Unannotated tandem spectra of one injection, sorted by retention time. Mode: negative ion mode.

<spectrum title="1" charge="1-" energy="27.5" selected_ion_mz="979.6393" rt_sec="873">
<mass_to_charge>91.972 91.977 112.987 218.239 435.451 486.044 783.638 795.002</mass_to_charge>
<intensity>0.06 0.13 1.00 0.07 0.06 0.09 0.18 0.07</intensity>
</spectrum>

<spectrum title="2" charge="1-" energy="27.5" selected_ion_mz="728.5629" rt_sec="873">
<mass_to_charge>91.972 91.978 152.066 185.143 281.217 281.249 309.279 352.664 464.317</mass_to_charge>
<intensity>0.05 0.06 0.02 0.02 0.05 1.00 0.03 0.02 0.04</intensity>
</spectrum>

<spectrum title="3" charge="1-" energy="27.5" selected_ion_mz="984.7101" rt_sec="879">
<mass_to_charge>91.975 136.978 137.151 183.183 209.081 259.241 283.264 301.816 303.233 480.309 766.545 948.925</mass_to_charge>
<intensity>0.37 0.08 0.07 0.07 0.08 0.09 0.35 0.07 1.00 0.11 0.11 0.08</intensity>
</spectrum>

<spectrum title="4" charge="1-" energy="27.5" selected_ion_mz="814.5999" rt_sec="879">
<mass_to_charge>59.014 65.945 73.018 89.025 91.973 91.979 101.026 119.036 279.233 606.585 814.599</mass_to_charge>
<intensity>0.03 0.03 0.03 0.08 0.11 0.07 0.05 0.06 1.00 0.10 0.04</intensity>
</spectrum>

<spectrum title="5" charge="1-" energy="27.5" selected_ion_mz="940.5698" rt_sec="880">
<mass_to_charge>91.978 112.987 148.126 213.778 230.045 283.242 303.233 327.233 795.602 804.593</mass_to_charge>
<intensity>0.61 0.20 0.16 0.18 0.17 0.38 1.00 0.65 0.21 0.41</intensity>
</spectrum>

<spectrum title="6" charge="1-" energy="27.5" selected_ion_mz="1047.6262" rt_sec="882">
<mass_to_charge>89.042 91.975 112.987 398.115 408.197 540.727 603.569 831.664 848.914</mass_to_charge>
<intensity>0.13 0.70 1.00 0.16 0.17 0.17 0.21 0.18 0.18</intensity>
</spectrum>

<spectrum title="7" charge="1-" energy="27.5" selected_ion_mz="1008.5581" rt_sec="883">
<mass_to_charge>84.011 91.975 112.987 131.988 248.021 283.242 290.039 303.233 327.233 739.055 739.191 804.585</mass_to_charge>
<intensity>0.19 1.00 0.33 0.19 0.19 0.26 0.23 0.38 0.59 0.19 0.24 0.48</intensity>
</spectrum>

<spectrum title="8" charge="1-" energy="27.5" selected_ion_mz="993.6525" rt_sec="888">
<mass_to_charge>91.973 112.987 168.044 180.974 797.656</mass_to_charge>
<intensity>0.03 1.00 0.03 0.03 0.18</intensity>
</spectrum>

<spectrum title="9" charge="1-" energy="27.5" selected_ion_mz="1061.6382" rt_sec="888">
<mass_to_charge>91.972 91.978 112.987 180.974 248.960 407.494 760.367 775.429 797.659</mass_to_charge>
<intensity>0.03 0.04 1.00 0.07 0.02 0.02 0.02 0.02 0.04</intensity>
</spectrum>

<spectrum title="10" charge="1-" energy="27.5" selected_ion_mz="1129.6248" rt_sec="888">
<mass_to_charge>91.977 112.987 180.974 248.961 797.652 996.442 1082.154</mass_to_charge>
<intensity>0.19 1.00 0.17 0.09 0.05 0.04 0.04</intensity>
</spectrum>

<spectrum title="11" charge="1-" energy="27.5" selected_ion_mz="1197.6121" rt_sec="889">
<mass_to_charge>91.976 112.987 180.973 248.961 611.718 712.525 813.404 832.004 950.290</mass_to_charge>
<intensity>0.38 1.00 0.24 0.21 0.11 0.13 0.09 0.09 0.12</intensity>
</spectrum>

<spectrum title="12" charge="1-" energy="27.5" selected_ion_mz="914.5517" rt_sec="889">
<mass_to_charge>91.973 190.963 303.233 525.717 631.453 778.575</mass_to_charge>
<intensity>0.21 0.11 1.00 0.11 0.10 0.19</intensity>
</spectrum>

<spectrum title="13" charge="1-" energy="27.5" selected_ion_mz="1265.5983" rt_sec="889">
<mass_to_charge>91.972 91.978 112.987 180.974 248.960 249.949 293.854 297.828 544.092 559.845 565.747 983.593 1050.221</mass_to_charge>
<intensity>0.39 0.36 1.00 0.27 0.38 0.19 0.25 0.19 0.21 0.19 0.19 0.20 0.22</intensity>
</spectrum>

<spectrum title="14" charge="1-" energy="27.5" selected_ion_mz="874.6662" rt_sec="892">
<mass_to_charge>61.988 78.960 91.977 102.900 143.171 168.045 495.532 631.858 797.662</mass_to_charge>
<intensity>1.00 0.05 0.24 0.05 0.05 0.05 0.05 0.05 0.15</intensity>
</spectrum>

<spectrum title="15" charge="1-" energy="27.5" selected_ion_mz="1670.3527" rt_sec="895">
<mass_to_charge>168.044 797.655 798.659</mass_to_charge>
<intensity>0.12 1.00 0.91</intensity>
</spectrum>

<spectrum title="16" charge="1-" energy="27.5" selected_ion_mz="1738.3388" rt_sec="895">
<mass_to_charge>123.779 136.999 142.071 168.044 187.670 274.580 304.665 373.817 543.575 797.655 798.658 1204.429 1240.129 1362.406</mass_to_charge>
<intensity>0.03 0.03 0.04 0.06 0.04 0.06 0.04 0.06 0.06 1.00 0.51 0.06 0.06 0.06</intensity>
</spectrum>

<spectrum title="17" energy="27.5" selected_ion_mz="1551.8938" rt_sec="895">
<mass_to_charge>158.046 306.084 306.434 307.087 309.610 323.857 328.066 335.503 555.038 1176.820 1205.451 1482.901 1483.906 1505.233</mass_to_charge>
<intensity>0.15 0.81 0.09 0.09 0.09 0.09 0.29 0.09 0.11 0.34 0.12 0.15 1.00 0.12</intensity>
</spectrum>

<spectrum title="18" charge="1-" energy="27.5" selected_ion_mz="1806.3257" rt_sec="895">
<mass_to_charge>141.859 180.976 207.688 215.673 235.508 242.273 259.679 480.026 557.094 797.654 798.656 1302.556 1534.175</mass_to_charge>
<intensity>0.06 0.13 0.07 0.07 0.08 0.07 0.08 0.09 0.11 1.00 0.57 0.14 0.13</intensity>
</spectrum>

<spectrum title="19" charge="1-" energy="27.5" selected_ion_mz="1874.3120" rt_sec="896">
<mass_to_charge>135.554 152.527 166.298 168.044 192.396 192.605 352.547 356.770 356.917 624.292 797.655 798.658 1030.701</mass_to_charge>
<intensity>0.17 0.17 0.19 0.18 0.19 0.25 0.31 0.25 0.27 0.34 1.00 0.48 0.42</intensity>
</spectrum>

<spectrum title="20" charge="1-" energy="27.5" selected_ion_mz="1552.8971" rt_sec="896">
<mass_to_charge>141.744 202.779 248.055 283.611 306.084 310.779 322.637 386.063 715.994 1207.564 1484.909</mass_to_charge>
<intensity>0.13 0.17 0.17 0.19 0.51 0.19 0.21 0.18 0.23 0.25 1.00</intensity>
</spectrum>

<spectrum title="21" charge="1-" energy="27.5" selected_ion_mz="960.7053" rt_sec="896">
<mass_to_charge>91.971 91.978 224.195 279.233 283.264 582.718 623.890</mass_to_charge>
<intensity>0.26 0.94 0.11 1.00 0.32 0.15 0.12</intensity>
</spectrum>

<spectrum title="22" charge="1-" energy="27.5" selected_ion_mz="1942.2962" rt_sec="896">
<mass_to_charge>145.300 148.397 180.974 217.578 232.591 248.961 797.659 831.565 864.111 1344.088</mass_to_charge>
<intensity>0.43 0.34 0.73 0.46 0.40 0.68 1.00 0.86 0.74 0.71</intensity>
</spectrum>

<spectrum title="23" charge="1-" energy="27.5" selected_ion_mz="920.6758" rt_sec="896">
<mass_to_charge>77.078 78.911 91.972 91.978 303.233 358.285 415.805 574.431</mass_to_charge>
<intensity>0.07 0.06 0.15 0.18 1.00 0.08 0.09 0.09</intensity>
</spectrum>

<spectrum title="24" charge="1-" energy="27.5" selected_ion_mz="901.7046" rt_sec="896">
<mass_to_charge>76.032 89.025 91.973 91.979 126.912 207.251 343.921 797.653</mass_to_charge>
<intensity>0.14 1.00 0.43 0.31 0.13 0.16 0.17 0.91</intensity>
</spectrum>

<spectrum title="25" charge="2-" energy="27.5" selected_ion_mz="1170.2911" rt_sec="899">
<mass_to_charge>197.436 237.221 279.139 476.865 603.841 1068.994</mass_to_charge>
<intensity>0.59 0.64 0.59 0.80 0.87 1.00</intensity>
</spectrum>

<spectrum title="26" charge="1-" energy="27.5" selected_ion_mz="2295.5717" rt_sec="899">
<mass_to_charge>158.047 268.864 306.084 497.856 540.909 834.581 1482.890 1483.920</mass_to_charge>
<intensity>0.12 0.14 0.53 0.16 0.17 0.17 1.00 0.43</intensity>
</spectrum>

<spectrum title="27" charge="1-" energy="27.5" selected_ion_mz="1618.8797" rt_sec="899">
<mass_to_charge>233.418 306.083 362.763 534.451 1483.893</mass_to_charge>
<intensity>0.26 0.54 0.30 0.40 1.00</intensity>
</spectrum>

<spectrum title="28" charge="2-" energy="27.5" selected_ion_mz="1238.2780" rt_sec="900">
<mass_to_charge>179.042 193.816 255.845 266.368 325.116 444.287 627.648 1063.833 1154.059 1482.893</mass_to_charge>
<intensity>0.45 0.46 0.54 0.60 0.64 0.60 0.65 0.79 0.90 1.00</intensity>
</spectrum>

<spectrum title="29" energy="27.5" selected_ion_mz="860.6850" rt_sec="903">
<mass_to_charge>78.959 91.973 168.044 169.048 255.233 281.250 283.264 309.280 309.317 456.716 508.342 798.658 799.660 800.660</mass_to_charge>
<intensity>0.07 0.10 0.26 0.05 0.03 0.05 0.40 1.00 0.05 0.03 0.04 0.05 0.07 0.47</intensity>
</spectrum>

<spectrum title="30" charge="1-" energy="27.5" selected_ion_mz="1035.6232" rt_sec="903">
<mass_to_charge>74.948 91.974 112.987 176.208 180.974 345.872 515.345 771.637</mass_to_charge>
<intensity>0.05 0.22 1.00 0.05 0.08 0.05 0.06 0.06</intensity>
</spectrum>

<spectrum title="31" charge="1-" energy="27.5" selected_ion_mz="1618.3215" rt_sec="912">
<mass_to_charge>112.864 121.022 146.772 168.044 168.761 771.638 772.644 940.532</mass_to_charge>
<intensity>0.04 0.04 0.05 0.07 0.05 1.00 0.86 0.09</intensity>
</spectrum>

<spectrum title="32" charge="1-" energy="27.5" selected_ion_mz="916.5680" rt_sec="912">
<mass_to_charge>91.976 102.958 129.977 164.078 303.233 494.362 640.501 780.588</mass_to_charge>
<intensity>0.30 0.07 0.13 0.05 1.00 0.18 0.07 0.33</intensity>
</spectrum>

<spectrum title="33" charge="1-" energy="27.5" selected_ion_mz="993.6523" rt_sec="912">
<mass_to_charge>77.972 91.977 98.904 112.987 388.748 704.663 797.645</mass_to_charge>
<intensity>0.09 0.69 0.09 1.00 0.08 0.09 0.17</intensity>
</spectrum>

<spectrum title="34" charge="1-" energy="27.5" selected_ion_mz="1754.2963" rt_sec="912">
<mass_to_charge>195.001 199.237 229.511 248.567 303.358 771.642 772.651 897.975 991.944 996.834 1102.314 1303.914 1633.590</mass_to_charge>
<intensity>0.21 0.18 0.23 0.22 0.23 1.00 0.30 0.34 0.32 0.34 0.30 0.37 0.34</intensity>
</spectrum>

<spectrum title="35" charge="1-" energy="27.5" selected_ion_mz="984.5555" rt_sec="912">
<mass_to_charge>68.037 78.955 91.973 91.979 112.987 129.977 150.978 272.727 303.233 454.058 467.706 743.457 780.594 803.307</mass_to_charge>
<intensity>0.10 0.12 0.46 0.23 0.19 0.35 0.11 0.12 1.00 0.12 0.13 0.15 0.24 0.13</intensity>
</spectrum>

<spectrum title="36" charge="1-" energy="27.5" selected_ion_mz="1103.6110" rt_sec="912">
<mass_to_charge>91.975 112.987 148.174 180.974 221.156 224.757 236.106 248.961 293.176 873.311</mass_to_charge>
<intensity>0.17 1.00 0.04 0.15 0.11 0.04 0.14 0.15 0.07 0.05</intensity>
</spectrum>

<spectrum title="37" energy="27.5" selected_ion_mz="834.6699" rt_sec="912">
<mass_to_charge>78.960 91.976 168.044 255.233 283.264 311.296 508.341 773.647 774.648</mass_to_charge>
<intensity>0.03 0.06 0.08 0.03 1.00 0.02 0.04 0.03 0.25</intensity>
</spectrum>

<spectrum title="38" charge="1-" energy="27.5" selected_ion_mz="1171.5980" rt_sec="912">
<mass_to_charge>91.972 91.978 112.987 180.974 248.960 553.821 772.765 1130.084</mass_to_charge>
<intensity>0.18 0.42 1.00 0.15 0.17 0.07 0.08 0.09</intensity>
</spectrum>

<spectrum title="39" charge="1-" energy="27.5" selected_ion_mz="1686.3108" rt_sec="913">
<mass_to_charge>133.702 146.428 170.162 174.537 564.711 771.639 772.642</mass_to_charge>
<intensity>0.24 0.22 0.28 0.29 0.44 0.84 1.00</intensity>
</spectrum>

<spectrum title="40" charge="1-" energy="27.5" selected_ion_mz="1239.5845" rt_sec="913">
<mass_to_charge>87.910 91.974 107.870 108.890 112.987 120.134 136.931 180.975 248.962 427.485 552.288 844.991 1146.308</mass_to_charge>
<intensity>0.12 0.53 0.10 0.10 1.00 0.12 0.10 0.23 0.37 0.13 0.13 0.13 0.17</intensity>
</spectrum>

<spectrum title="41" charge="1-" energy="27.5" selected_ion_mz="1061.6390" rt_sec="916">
<mass_to_charge>91.973 91.978 99.961 112.987 184.881 263.894 342.861 983.361</mass_to_charge>
<intensity>0.33 0.30 0.16 1.00 0.16 0.17 0.16 0.21</intensity>
</spectrum>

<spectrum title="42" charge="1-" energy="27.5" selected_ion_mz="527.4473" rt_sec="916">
<mass_to_charge>50.080 91.976 96.044 142.832 200.935 353.969 401.688 527.447</mass_to_charge>
<intensity>0.01 0.01 0.01 0.01 0.01 0.01 0.01 1.00</intensity>
</spectrum>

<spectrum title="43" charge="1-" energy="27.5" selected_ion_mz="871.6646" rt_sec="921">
<mass_to_charge>61.988 91.972 91.978 313.710 617.395 715.519 797.647 836.028</mass_to_charge>
<intensity>1.00 0.06 0.13 0.04 0.04 0.04 0.05 0.04</intensity>
</spectrum>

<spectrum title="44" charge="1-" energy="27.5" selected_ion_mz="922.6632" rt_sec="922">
<mass_to_charge>91.973 99.872 112.987 140.000 295.201 631.015 648.746</mass_to_charge>
<intensity>0.29 0.11 1.00 0.10 0.15 0.12 0.12</intensity>
</spectrum>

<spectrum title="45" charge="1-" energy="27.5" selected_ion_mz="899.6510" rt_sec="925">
<mass_to_charge>67.995 79.915 89.025 91.976 112.987 153.096 166.091 328.865 343.668 771.647 864.984</mass_to_charge>
<intensity>0.05 0.04 0.10 0.23 1.00 0.05 0.06 0.05 0.06 0.11 0.06</intensity>
</spectrum>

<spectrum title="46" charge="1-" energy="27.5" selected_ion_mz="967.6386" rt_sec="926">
<mass_to_charge>91.978 112.987 127.059 154.086 254.160 276.277 290.061 290.277 771.630</mass_to_charge>
<intensity>0.32 1.00 0.09 0.09 0.10 0.10 0.09 0.10 0.12</intensity>
</spectrum>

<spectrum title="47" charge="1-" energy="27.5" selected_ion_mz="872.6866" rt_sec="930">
<mass_to_charge>61.988 78.960 89.025 89.971 91.977 168.044 259.052 285.260 329.250 398.878 455.076 479.674 776.229</mass_to_charge>
<intensity>0.07 0.05 1.00 0.06 0.13 0.05 0.06 0.07 0.28 0.05 0.05 0.06 0.06</intensity>
</spectrum>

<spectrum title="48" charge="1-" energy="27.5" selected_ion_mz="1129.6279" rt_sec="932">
<mass_to_charge>91.976 112.987 163.927 172.943 180.974 248.961 302.009 396.456 430.196 432.307 555.250</mass_to_charge>
<intensity>0.27 1.00 0.05 0.06 0.17 0.17 0.05 0.06 0.06 0.06 0.06</intensity>
</spectrum>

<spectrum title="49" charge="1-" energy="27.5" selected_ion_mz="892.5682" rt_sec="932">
<mass_to_charge>91.976 105.849 112.988 182.037 277.186 279.233 333.693 547.574 627.256 756.588 834.080</mass_to_charge>
<intensity>0.87 0.15 0.11 0.12 0.13 1.00 0.15 0.14 0.15 0.36 0.14</intensity>
</spectrum>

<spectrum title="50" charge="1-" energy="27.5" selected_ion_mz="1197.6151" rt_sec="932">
<mass_to_charge>91.972 91.978 110.870 112.987 146.981 158.961 248.961 299.727 809.523 881.006 1123.735</mass_to_charge>
<intensity>0.18 0.27 0.08 1.00 0.08 0.10 0.16 0.11 0.10 0.10 0.11</intensity>
</spectrum>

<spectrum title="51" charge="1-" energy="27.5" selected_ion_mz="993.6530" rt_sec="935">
<mass_to_charge>91.975 112.987 181.099 443.374 555.503 797.652</mass_to_charge>
<intensity>0.22 1.00 0.03 0.04 0.04 0.18</intensity>
</spectrum>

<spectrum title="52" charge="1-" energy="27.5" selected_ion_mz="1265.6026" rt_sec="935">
<mass_to_charge>88.045 91.971 91.978 100.997 112.987 138.168 180.974 248.961 274.064 374.089</mass_to_charge>
<intensity>0.14 0.20 0.63 0.11 1.00 0.13 0.26 0.46 0.14 0.14</intensity>
</spectrum>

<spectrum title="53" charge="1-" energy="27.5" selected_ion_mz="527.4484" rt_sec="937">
<mass_to_charge>527.282 527.448 527.580 527.614</mass_to_charge>
<intensity>0.01 1.00 0.01 0.01</intensity>
</spectrum>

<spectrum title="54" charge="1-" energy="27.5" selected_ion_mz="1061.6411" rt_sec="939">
<mass_to_charge>91.977 112.987 180.974 575.184 918.600</mass_to_charge>
<intensity>0.25 1.00 0.08 0.06 0.06</intensity>
</spectrum>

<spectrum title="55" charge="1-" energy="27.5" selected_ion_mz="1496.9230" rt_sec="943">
<mass_to_charge>141.022 168.108 226.862 254.899 306.082 376.975 519.498 538.571 592.672 1496.915</mass_to_charge>
<intensity>0.37 0.38 0.32 0.32 1.00 0.41 0.39 0.37 0.42 0.92</intensity>
</spectrum>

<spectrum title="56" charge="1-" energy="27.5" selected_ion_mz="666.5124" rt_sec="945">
<mass_to_charge>78.960 91.972 91.978 152.997 163.037 224.176 241.217 288.291 377.211 383.903 395.218 409.388 440.975 462.350</mass_to_charge>
<intensity>0.27 0.26 0.18 0.48 0.13 0.11 1.00 0.24 0.26 0.14 0.13 0.17 0.12 0.12</intensity>
</spectrum>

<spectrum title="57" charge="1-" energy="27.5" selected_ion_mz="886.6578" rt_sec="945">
<mass_to_charge>91.977 103.043 112.020 168.044 279.233 339.328 386.383 548.900 796.471</mass_to_charge>
<intensity>0.21 0.04 0.04 0.05 1.00 0.35 0.05 0.05 0.05</intensity>
</spectrum>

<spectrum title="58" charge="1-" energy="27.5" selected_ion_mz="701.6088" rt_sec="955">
<mass_to_charge>61.988 71.928 91.976 103.964 337.245 367.814</mass_to_charge>
<intensity>1.00 0.06 0.24 0.07 0.08 0.07</intensity>
</spectrum>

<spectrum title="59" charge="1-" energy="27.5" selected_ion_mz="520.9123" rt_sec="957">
<mass_to_charge>91.974 91.980 100.133 143.165 415.755 503.034</mass_to_charge>
<intensity>1.00 0.34 0.25 0.31 0.31 0.30</intensity>
</spectrum>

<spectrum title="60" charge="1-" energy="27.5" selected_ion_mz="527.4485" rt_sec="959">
<mass_to_charge>70.881 84.049 91.972 91.978 246.846 268.294 527.448</mass_to_charge>
<intensity>0.04 0.05 0.10 0.18 0.05 0.05 1.00</intensity>
</spectrum>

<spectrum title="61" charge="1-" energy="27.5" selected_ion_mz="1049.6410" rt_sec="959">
<mass_to_charge>91.973 91.979 112.987 180.974 501.271 547.819 668.113 732.706</mass_to_charge>
<intensity>0.12 0.07 1.00 0.08 0.04 0.03 0.03 0.04</intensity>
</spectrum>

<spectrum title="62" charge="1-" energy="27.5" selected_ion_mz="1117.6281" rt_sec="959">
<mass_to_charge>91.977 112.987 117.121 180.974 201.147 248.961 608.056 673.224 756.282 900.282</mass_to_charge>
<intensity>0.21 1.00 0.04 0.17 0.04 0.14 0.04 0.05 0.05 0.05</intensity>
</spectrum>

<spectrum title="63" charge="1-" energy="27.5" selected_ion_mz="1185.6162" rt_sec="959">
<mass_to_charge>91.971 91.978 109.149 112.987 129.060 180.796 180.974 248.961 775.053</mass_to_charge>
<intensity>0.12 0.19 0.05 1.00 0.05 0.07 0.27 0.17 0.07</intensity>
</spectrum>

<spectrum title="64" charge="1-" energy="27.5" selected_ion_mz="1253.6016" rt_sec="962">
<mass_to_charge>91.975 112.987 180.975 238.895 248.961 291.015 316.950 353.080 397.312 434.997 815.053 877.762 1112.772</mass_to_charge>
<intensity>0.48 1.00 0.20 0.08 0.46 0.07 0.09 0.07 0.08 0.10 0.09 0.09 0.09</intensity>
</spectrum>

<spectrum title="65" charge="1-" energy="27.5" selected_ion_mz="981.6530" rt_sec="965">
<mass_to_charge>91.973 112.987 168.044 180.974 754.130 785.654</mass_to_charge>
<intensity>0.06 1.00 0.04 0.04 0.02 0.18</intensity>
</spectrum>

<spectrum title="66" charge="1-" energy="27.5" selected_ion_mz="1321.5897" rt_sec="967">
<mass_to_charge>91.972 91.979 112.987 120.987 180.975 248.961 276.299 316.948 873.773</mass_to_charge>
<intensity>0.55 0.48 1.00 0.14 0.38 0.48 0.16 0.21 0.17</intensity>
</spectrum>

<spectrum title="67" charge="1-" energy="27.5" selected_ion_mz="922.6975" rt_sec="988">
<mass_to_charge>91.974 142.070 154.074 182.843 200.907 303.233 515.205 517.092 576.440 779.909</mass_to_charge>
<intensity>0.45 0.10 0.10 0.10 0.09 1.00 0.11 0.11 0.14 0.11</intensity>
</spectrum>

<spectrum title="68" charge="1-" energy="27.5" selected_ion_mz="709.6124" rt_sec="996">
<mass_to_charge>61.988 91.972 91.978 160.936 160.957 268.172 637.392 650.174</mass_to_charge>
<intensity>1.00 0.11 0.19 0.06 0.06 0.06 0.06 0.06</intensity>
</spectrum>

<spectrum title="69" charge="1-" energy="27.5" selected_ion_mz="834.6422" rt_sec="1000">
<mass_to_charge>88.018 91.977 111.867 184.951 303.233 357.279 417.312 619.818</mass_to_charge>
<intensity>0.21 1.00 0.18 0.24 0.98 0.56 0.22 0.21</intensity>
</spectrum>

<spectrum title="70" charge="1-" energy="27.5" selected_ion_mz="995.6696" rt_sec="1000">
<mass_to_charge>91.976 112.987 120.895 208.106 253.019 277.343 372.980 476.278 779.682 799.677 800.487</mass_to_charge>
<intensity>0.29 1.00 0.08 0.07 0.07 0.07 0.07 0.08 0.09 0.19 0.09</intensity>
</spectrum>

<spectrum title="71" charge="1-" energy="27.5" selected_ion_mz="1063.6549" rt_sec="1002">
<mass_to_charge>91.971 91.977 112.987 180.974 517.846 550.486 799.659 1001.830</mass_to_charge>
<intensity>0.04 0.07 1.00 0.09 0.02 0.03 0.04 0.02</intensity>
</spectrum>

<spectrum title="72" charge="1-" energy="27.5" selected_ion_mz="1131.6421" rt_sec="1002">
<mass_to_charge>91.971 91.978 112.987 118.913 153.897 180.974 234.961 248.961 338.419 473.020 1094.216</mass_to_charge>
<intensity>0.04 0.14 1.00 0.03 0.03 0.20 0.03 0.13 0.03 0.03 0.04</intensity>
</spectrum>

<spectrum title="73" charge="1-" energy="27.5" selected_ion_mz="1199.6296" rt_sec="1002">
<mass_to_charge>91.975 112.987 125.132 145.958 180.974 248.961 313.714 331.022 447.809 537.957 639.378 671.850 1154.512</mass_to_charge>
<intensity>0.31 1.00 0.05 0.05 0.20 0.23 0.05 0.05 0.04 0.06 0.05 0.05 0.06</intensity>
</spectrum>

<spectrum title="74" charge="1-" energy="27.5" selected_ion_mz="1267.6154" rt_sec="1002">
<mass_to_charge>91.976 97.996 112.987 180.974 224.103 248.960 389.390</mass_to_charge>
<intensity>0.55 0.07 1.00 0.30 0.07 0.45 0.09</intensity>
</spectrum>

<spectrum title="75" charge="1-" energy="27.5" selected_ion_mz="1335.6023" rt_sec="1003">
<mass_to_charge>112.987 136.960 139.953 145.839 180.974 248.961 333.196 539.865 600.775 686.544 721.467 725.645 849.499 862.980</mass_to_charge>
<intensity>1.00 0.11 0.10 0.12 0.27 0.38 0.12 0.14 0.14 0.16 0.16 0.14 0.15 0.15</intensity>
</spectrum>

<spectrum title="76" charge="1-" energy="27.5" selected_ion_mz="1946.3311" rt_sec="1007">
<mass_to_charge>147.438 149.341 163.770 180.974 248.961 651.918 687.719 799.673 800.675 855.274 1201.070</mass_to_charge>
<intensity>0.23 0.23 0.27 0.86 0.70 0.39 0.41 1.00 0.53 0.49 0.46</intensity>
</spectrum>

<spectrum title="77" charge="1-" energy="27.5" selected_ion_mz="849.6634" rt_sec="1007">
<mass_to_charge>72.029 78.959 91.975 146.124 168.044 370.175 414.127 654.822 799.670 829.247</mass_to_charge>
<intensity>0.07 0.07 0.36 0.06 0.19 0.08 0.07 0.07 1.00 0.09</intensity>
</spectrum>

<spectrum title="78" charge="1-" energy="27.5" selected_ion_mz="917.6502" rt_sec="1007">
<mass_to_charge>75.083 91.972 91.979 102.958 109.017 180.825 388.128 709.735</mass_to_charge>
<intensity>0.13 0.37 0.28 1.00 0.11 0.12 0.14 0.13</intensity>
</spectrum>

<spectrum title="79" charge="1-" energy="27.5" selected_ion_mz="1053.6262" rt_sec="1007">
<mass_to_charge>91.973 91.979 102.958 251.884 548.013 605.726 712.342 828.577</mass_to_charge>
<intensity>0.87 0.69 1.00 0.26 0.28 0.33 0.29 0.36</intensity>
</spectrum>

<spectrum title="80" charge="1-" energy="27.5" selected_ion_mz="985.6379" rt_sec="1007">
<mass_to_charge>91.973 102.958 165.164 165.886 244.735 777.912 799.669</mass_to_charge>
<intensity>0.66 1.00 0.18 0.19 0.18 0.23 0.25</intensity>
</spectrum>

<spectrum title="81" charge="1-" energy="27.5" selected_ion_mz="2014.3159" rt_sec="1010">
<mass_to_charge>180.974 211.894 230.300 248.961 335.626 441.153 1517.478 1894.429</mass_to_charge>
<intensity>0.64 0.42 0.35 1.00 0.41 0.50 0.63 0.74</intensity>
</spectrum>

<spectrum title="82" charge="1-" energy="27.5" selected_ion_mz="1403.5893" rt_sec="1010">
<mass_to_charge>112.987 124.847 180.974 248.961 316.947 498.792 848.983 991.715</mass_to_charge>
<intensity>0.93 0.22 0.32 1.00 0.25 0.23 0.29 0.27</intensity>
</spectrum>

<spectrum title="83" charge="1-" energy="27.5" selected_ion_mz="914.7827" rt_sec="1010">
<mass_to_charge>65.889 91.977 198.881 218.826 281.249 627.828 854.438</mass_to_charge>
<intensity>0.18 1.00 0.22 0.30 0.33 0.25 0.26</intensity>
</spectrum>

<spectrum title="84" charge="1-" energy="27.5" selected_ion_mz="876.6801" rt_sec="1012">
<mass_to_charge>61.988 91.976 174.160 201.205 258.199 259.975 303.233 401.109 427.053 597.366 603.646 665.124 799.680</mass_to_charge>
<intensity>1.00 0.21 0.11 0.10 0.13 0.13 0.37 0.12 0.12 0.13 0.14 0.14 0.13</intensity>
</spectrum>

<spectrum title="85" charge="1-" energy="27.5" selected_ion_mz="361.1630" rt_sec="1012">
<mass_to_charge>71.014 91.974 102.946 111.936 146.119 161.042 221.155 236.106 293.177</mass_to_charge>
<intensity>0.14 0.79 0.09 0.09 0.09 0.12 0.61 1.00 0.35</intensity>
</spectrum>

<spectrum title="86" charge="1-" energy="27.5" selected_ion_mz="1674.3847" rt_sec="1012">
<mass_to_charge>119.677 141.583 150.823 169.647 248.959 297.834 698.496 799.672 800.671</mass_to_charge>
<intensity>0.05 0.06 0.05 0.06 0.07 0.07 0.09 1.00 0.65</intensity>
</spectrum>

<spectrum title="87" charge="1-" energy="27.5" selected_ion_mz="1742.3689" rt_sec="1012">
<mass_to_charge>142.345 254.906 312.633 319.805 359.612 405.358 651.684 799.671 1018.705</mass_to_charge>
<intensity>0.18 0.21 0.23 0.23 0.25 0.24 0.26 1.00 0.28</intensity>
</spectrum>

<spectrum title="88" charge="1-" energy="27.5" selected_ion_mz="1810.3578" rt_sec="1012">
<mass_to_charge>136.539 177.289 361.841 698.344 799.675 800.675</mass_to_charge>
<intensity>0.18 0.22 0.26 0.37 1.00 0.73</intensity>
</spectrum>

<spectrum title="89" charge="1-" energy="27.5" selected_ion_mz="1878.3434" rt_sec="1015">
<mass_to_charge>202.600 214.223 226.361 230.705 330.123 441.054 472.778 527.189 799.667 831.067</mass_to_charge>
<intensity>0.60 0.58 0.52 0.52 0.73 0.67 0.70 0.66 1.00 0.77</intensity>
</spectrum>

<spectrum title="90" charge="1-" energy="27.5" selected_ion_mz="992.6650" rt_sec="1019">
<mass_to_charge>91.869 91.973 91.979 112.987 168.127</mass_to_charge>
<intensity>0.21 0.60 0.53 1.00 0.18</intensity>
</spectrum>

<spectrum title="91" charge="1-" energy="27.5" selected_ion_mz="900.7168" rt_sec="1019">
<mass_to_charge>89.025 91.971 91.976 137.823 656.543 665.553</mass_to_charge>
<intensity>1.00 0.11 0.38 0.09 0.11 0.12</intensity>
</spectrum>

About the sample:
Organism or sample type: Mus musculus
MS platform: Thermo Q Exactive Orbitrap
Sample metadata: treatment: dimethyl fumarate; material: blood plasma; medium: high-fat diet; sample source: Plasma; chromatography: Reversed phase; Thermo Acclaim C30 (150 x 2.1mm,3um); diet: HFD
Study: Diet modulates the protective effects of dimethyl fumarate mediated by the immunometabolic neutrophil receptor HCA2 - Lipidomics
